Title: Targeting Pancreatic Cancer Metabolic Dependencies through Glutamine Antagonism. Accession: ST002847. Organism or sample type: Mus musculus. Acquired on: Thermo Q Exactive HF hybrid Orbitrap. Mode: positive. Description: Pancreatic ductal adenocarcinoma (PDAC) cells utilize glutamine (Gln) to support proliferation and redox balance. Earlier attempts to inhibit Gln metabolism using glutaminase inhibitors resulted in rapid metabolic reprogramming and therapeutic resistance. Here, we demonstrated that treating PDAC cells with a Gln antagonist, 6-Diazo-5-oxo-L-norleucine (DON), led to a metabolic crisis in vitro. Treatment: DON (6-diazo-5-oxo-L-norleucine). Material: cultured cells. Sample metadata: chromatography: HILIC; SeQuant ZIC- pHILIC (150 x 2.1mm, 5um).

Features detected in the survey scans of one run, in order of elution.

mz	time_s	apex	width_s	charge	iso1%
121.915	189	1.6e5	20	-	-
190.089	189	8.0e4	8	-	-
78.034	189	7.8e4	24	-	-
348.310	189	6.0e4	21	-	-
327.200	189	5.3e4	10	-	-
210.170	189	4.9e4	6	-	-
121.893	190	2.0e5	12	-	-
344.227	190	1.8e5	10	-	-
179.064	190	1.0e5	17	-	-
213.094	190	1.0e5	13	-	-
77.989	190	6.6e4	14	-	-
99.092	190	6.5e4	8	-	-
164.074	190	6.1e4	8	-	-
237.911	190	5.6e4	33	-	-
618.565	190	4.1e4	44	-	-
105.070	190	3.8e4	7	-	-
436.353	190	3.6e4	6	-	-
366.210	190	3.6e4	13	-	-
267.180	192	5.3e4	9	-	-
212.164	193	2.4e5	10	-	-
78.023	193	1.5e5	17	-	-
78.011	193	1.1e5	16	-	-
107.086	193	5.5e4	23	-	-
123.080	193	4.9e4	17	-	-
121.925	193	4.2e4	10	-	-
197.117	193	4.0e4	21	-	-
308.294	193	3.8e4	6	-	-
78.022	194	1.6e5	8	-	-
77.999	194	1.3e5	11	-	-
245.185	194	1.1e5	9	-	-
230.175	194	9.4e4	8	-	-
283.282	194	6.1e4	43	-	-
442.358	194	4.6e4	24	-	-
184.169	194	3.8e4	8	-	-
121.891	195	2.0e5	10	-	-
193.133	195	8.2e4	85	-	-
179.128	195	6.1e4	5	-	-
78.028	195	4.9e4	10	-	-
78.000	197	1.4e5	16	-	-
177.102	197	6.6e4	10	-	-
